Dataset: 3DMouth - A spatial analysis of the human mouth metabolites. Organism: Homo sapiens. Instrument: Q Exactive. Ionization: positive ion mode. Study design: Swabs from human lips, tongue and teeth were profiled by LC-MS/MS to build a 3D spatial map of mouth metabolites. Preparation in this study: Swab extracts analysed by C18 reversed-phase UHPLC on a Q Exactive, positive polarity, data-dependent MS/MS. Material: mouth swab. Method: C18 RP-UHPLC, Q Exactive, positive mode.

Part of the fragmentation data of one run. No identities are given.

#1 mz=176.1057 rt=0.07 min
strong (>30%): 135.0792 176.1056 134.0713 82.0531
medium (5-30%): 108.0698 95.0608 94.0531 161.0825 93.0453 88.0230 83.0618 120.0572 136.0849 153.0917
weak (<5%): 87.0453 107.0617 149.0721 150.0560 96.0694 86.0248 83.0572 149.0961

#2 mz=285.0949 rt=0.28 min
strong (>30%): 285.0945
medium (5-30%): 85.0296 239.0920 231.0884
weak (<5%): 89.0610 215.8868 140.0702 208.2458 152.8761 110.0727

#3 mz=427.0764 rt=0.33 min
strong (>30%): 279.0384 243.0173 321.0488 307.0333 201.0068 261.0278 219.0173 136.0617 297.0488
medium (5-30%): 112.8959 177.0069 98.9768 158.9963 143.0016 84.9118 201.9334 161.0120 367.0546 280.0420 116.9875 170.9988 189.0069 114.8933 298.0517 182.9991 308.0359 322.0522 244.0208 212.8520 207.0178 86.9092
weak (<5%): 262.0360 222.9917 279.0099 237.0284 255.8934

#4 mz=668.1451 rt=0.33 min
strong (>30%): 543.1317 201.9334
medium (5-30%): 544.1353 527.1583 112.8959 668.1374 423.0800 114.8932 185.9596 545.1312 381.0738 85.0298 548.0975 145.0497 212.8516 528.1589
weak (<5%): 279.0433 243.0215 530.1050 326.9738 543.0554 112.0518 222.9908 201.0101 261.0330 219.0206 407.1106 365.1111 196.8802 386.0476 223.9935 163.9796 127.0404 224.0193 180.9060 203.9330

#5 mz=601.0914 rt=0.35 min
strong (>30%): 96.9222 527.1578 201.9334
medium (5-30%): 112.8959 98.9194 543.1318 528.1620 85.0289 145.0496 185.9598 445.0561 259.8920 223.9494 544.1390
weak (<5%): 114.8944 127.0404 163.0623 365.1113 98.9858 196.8811 97.0295 529.1742 212.8547 347.0986 325.1146

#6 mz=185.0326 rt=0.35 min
strong (>30%): 86.0970 125.0000
medium (5-30%): 160.0281 157.0972 142.0175 87.1003 98.9845 158.0124 124.9376 84.9602 172.9523 174.9850 156.9747 114.0916 112.8958 140.0704 154.0348
weak (<5%): 158.0810 84.0450 140.0021 126.0219 131.0191 113.9641 117.9800 126.0033 168.1019 104.1073 179.9908 176.0235 126.0915 181.9792 85.0288 154.9416 153.1022 162.9648 167.0215

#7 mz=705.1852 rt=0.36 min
strong (>30%): 365.1051 201.9336 705.1840
medium (5-30%): 201.9619
weak (<5%): 140.9113

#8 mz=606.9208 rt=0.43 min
strong (>30%): 136.0617
medium (5-30%): 164.0565 560.9146 464.8934 137.0661 97.0289 330.8483
weak (<5%): 152.0567 138.0548 578.9373 348.8626 231.0787 204.0898 446.8908 329.8444 407.8568 561.9262 312.0549 475.8943 384.9320 366.9181

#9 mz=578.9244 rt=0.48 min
strong (>30%): 136.0618
medium (5-30%): 330.8466 97.0299 164.0569 407.8489 464.9023 560.9251 423.0873 137.0671 348.8628
weak (<5%): 425.8661 231.0784 446.8918 135.0553

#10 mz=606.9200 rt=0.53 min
strong (>30%): 136.0617
medium (5-30%): 164.0565 560.9152 137.0662
weak (<5%): 330.8520 464.9016 97.0297 578.9330 347.8535 231.0772 348.8613 446.8839 152.0584

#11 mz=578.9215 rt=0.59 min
strong (>30%): 136.0617 330.8467
medium (5-30%): 97.0298 407.8484 348.8573 425.8672 137.0667
weak (<5%): 443.8756 164.0576 347.8541 231.0777 560.9252 561.9218 372.2185 446.1534 340.1985 85.0900

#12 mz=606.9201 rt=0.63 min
strong (>30%): 136.0617
medium (5-30%): 164.0564 560.9119 330.8508
weak (<5%): 137.0665 97.0294 578.9360 231.0773 348.8599 475.8932 464.8991 537.5308 384.9353

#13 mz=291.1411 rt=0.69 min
strong (>30%): 291.1410 276.0285
medium (5-30%): 84.9602 266.0442 222.0548 265.0601 248.0337 240.0653
weak (<5%): 84.9125 136.0631 102.9714 80.0504 97.0297 267.8854 120.9827 128.0840 124.0769 283.0736 87.0456 86.9440

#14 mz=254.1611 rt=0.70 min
strong (>30%): 192.0766 209.1032
medium (5-30%): 149.0709 193.0826 210.1064 193.0997
weak (<5%): 89.0612 175.0500 213.9259

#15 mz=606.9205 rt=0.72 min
strong (>30%): 136.0617
medium (5-30%): 560.9163 164.0588 137.0670 330.8518
weak (<5%): 464.8994 97.0294 312.0537 230.1724 214.0888 217.0716 258.7115

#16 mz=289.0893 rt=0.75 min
strong (>30%): 136.0618 177.0644
medium (5-30%): 187.0605 178.0748 164.0585 148.0639 268.8948 267.8870 245.0658 155.0720 271.0331 97.0296
weak (<5%): 250.8843 237.9115 135.0558 93.9668

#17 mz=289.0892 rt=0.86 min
strong (>30%): 136.0619 177.0671
medium (5-30%): 268.8950 178.0742 148.0636 187.0601 164.0584 267.8865 203.0247 183.0145 137.0673 250.8849 218.9975 240.9178 140.0697 155.0717
weak (<5%): 84.8694 84.0177

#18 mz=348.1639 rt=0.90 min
strong (>30%): 140.0681
medium (5-30%): 136.0636 141.0735

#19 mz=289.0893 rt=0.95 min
strong (>30%): 136.0619 177.0645
medium (5-30%): 267.8857 268.8939 155.0718 178.0748 148.0631 164.0584 149.0710 90.9777 266.9134 124.0768 137.0661 248.9028

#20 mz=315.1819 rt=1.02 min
strong (>30%): 123.0918 216.1229 167.1203 193.0971
medium (5-30%): 175.0890 176.0940 124.0964 149.0614 122.0851
weak (<5%): 159.0667 141.0560 149.0721 115.0409 84.0824 149.1080 108.0691 106.0661 123.0617 160.1342 168.1225 231.9428

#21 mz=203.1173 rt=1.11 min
strong (>30%): 203.1208 188.0705 146.0600
medium (5-30%): 159.0917 144.0827 111.0443
weak (<5%): 129.0550 139.9837 163.9421 187.0893 118.0668 84.9611 128.9523 181.9535 132.0822 99.0454 175.0887 83.0502 101.0605 185.0724 115.0769 170.0614 85.0296

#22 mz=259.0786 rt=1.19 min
strong (>30%): 155.0701
medium (5-30%): 87.0455 237.9123 173.0833 111.0457 83.0504 215.0933 127.0769 84.9607 236.9517
weak (<5%): 114.0922 216.8432 125.0613 255.9226 99.0453 224.1927 235.8714 197.8940 233.0993 89.0611

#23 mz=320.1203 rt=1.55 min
strong (>30%): 232.0725 214.0621 303.0997 129.0537
medium (5-30%): 233.0724 261.1359 188.0805 277.0961 84.9609 293.1985

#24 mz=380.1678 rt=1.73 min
strong (>30%): 214.0616
medium (5-30%): 333.1571 188.0821 201.7672 105.9240

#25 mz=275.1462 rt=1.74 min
strong (>30%): 275.1461

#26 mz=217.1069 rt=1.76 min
strong (>30%): 155.0702 217.1100 111.0443
medium (5-30%): 173.0808 83.0497 129.0547 194.9435 156.0735 101.0601 127.0754 199.0978
weak (<5%): 87.0455 83.0861 85.0653 89.0238 112.0490 113.0613 89.0603 174.0844

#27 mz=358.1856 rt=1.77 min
strong (>30%): 167.1202 123.0918 149.0710 166.0975
medium (5-30%): 193.0971 168.1232 315.1866 122.0853 149.1091 175.0887 89.0610 314.1655
weak (<5%): 103.0404 133.0868 102.0925 134.0853 124.0960 87.0452 103.0766 106.0665 113.0609 150.0754 147.0663 171.0480 194.1005

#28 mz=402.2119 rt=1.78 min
strong (>30%): 202.1072 402.2119
medium (5-30%): 123.1170 145.0515 140.0683 203.1105 102.0919 81.0713 162.0782 228.1265 167.1201
weak (<5%): 84.0822 124.1219

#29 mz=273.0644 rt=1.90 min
strong (>30%): 163.0276 273.0641
medium (5-30%): 181.0382 119.0017 145.0169 100.9914 137.0120 123.1170 214.0584 257.0638 164.0311 255.0535 188.0792
weak (<5%): 231.0851 81.0704 140.1432 100.0759 156.1381 115.0392

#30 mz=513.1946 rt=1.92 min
strong (>30%): 279.0811
medium (5-30%): 151.0341 280.0845 257.0991 257.0500 173.0184
weak (<5%): 259.0753 385.0968 173.0807 253.0545

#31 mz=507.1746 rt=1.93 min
strong (>30%): 273.0642 291.0747
medium (5-30%): 163.0276 274.0670
weak (<5%): 292.0782 181.0381 145.0170 507.1736 119.0017

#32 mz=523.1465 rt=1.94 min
strong (>30%): 289.0362
medium (5-30%): 179.0000 288.0286 273.0643 290.0394 271.0258 291.0427 291.0795 306.0386
weak (<5%): 163.0280 257.0996 307.0443 272.0289 160.9918

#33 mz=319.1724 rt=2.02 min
strong (>30%): 319.1724

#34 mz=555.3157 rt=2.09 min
strong (>30%): 289.1519
medium (5-30%): 290.1551 145.0736 189.0633 289.1216
weak (<5%): 289.1072

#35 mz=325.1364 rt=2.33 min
strong (>30%): 100.0761 101.0601
medium (5-30%): 103.0757 325.1357 210.0905 192.0768 250.1186 193.0971 101.0805 211.1077 149.0730 89.0602 193.0611 155.0703
weak (<5%): 259.1170 147.1016 87.0455 133.0877 175.0524 251.1405 111.0445 226.0683 99.0454 207.1161 145.0880 309.1972 175.0893

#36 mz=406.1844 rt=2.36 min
strong (>30%): 406.1839 251.0799 319.1161 361.1168
medium (5-30%): 163.0277 273.0642 320.1246 389.1884 155.0720 255.0572 252.0877
weak (<5%): 181.0407 145.0187 291.0783 317.0953 362.1249 284.1035 217.1084 274.0724 89.0608 81.0712 390.1898 389.1421 379.6605

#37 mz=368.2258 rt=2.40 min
strong (>30%): 239.0885 151.0865
medium (5-30%): 152.0903 89.0611 217.1105 133.0859 108.0822 240.0965 103.0768 173.0833 260.0562 155.0710
weak (<5%): 87.0450 117.0559 111.0451 99.0453 103.0398 348.1369 149.0722 289.0380 177.1138 177.0558 123.0929 101.0610 203.0938 349.1409 107.0712

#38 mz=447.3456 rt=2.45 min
strong (>30%): 301.0590 319.0702
medium (5-30%): 302.0680 151.0888 89.0610 123.0932
weak (<5%): 149.0721 133.0871 103.0765 320.0792 273.0691 229.0409 163.0287 193.1002 155.0716 303.0688 369.2820

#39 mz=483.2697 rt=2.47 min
strong (>30%): 167.0814
medium (5-30%): 83.0860 149.0709 249.1594 168.0849
weak (<5%): 193.0969 121.0761 250.1628 123.0917

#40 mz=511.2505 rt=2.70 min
strong (>30%): 511.2513
weak (<5%): 487.0662
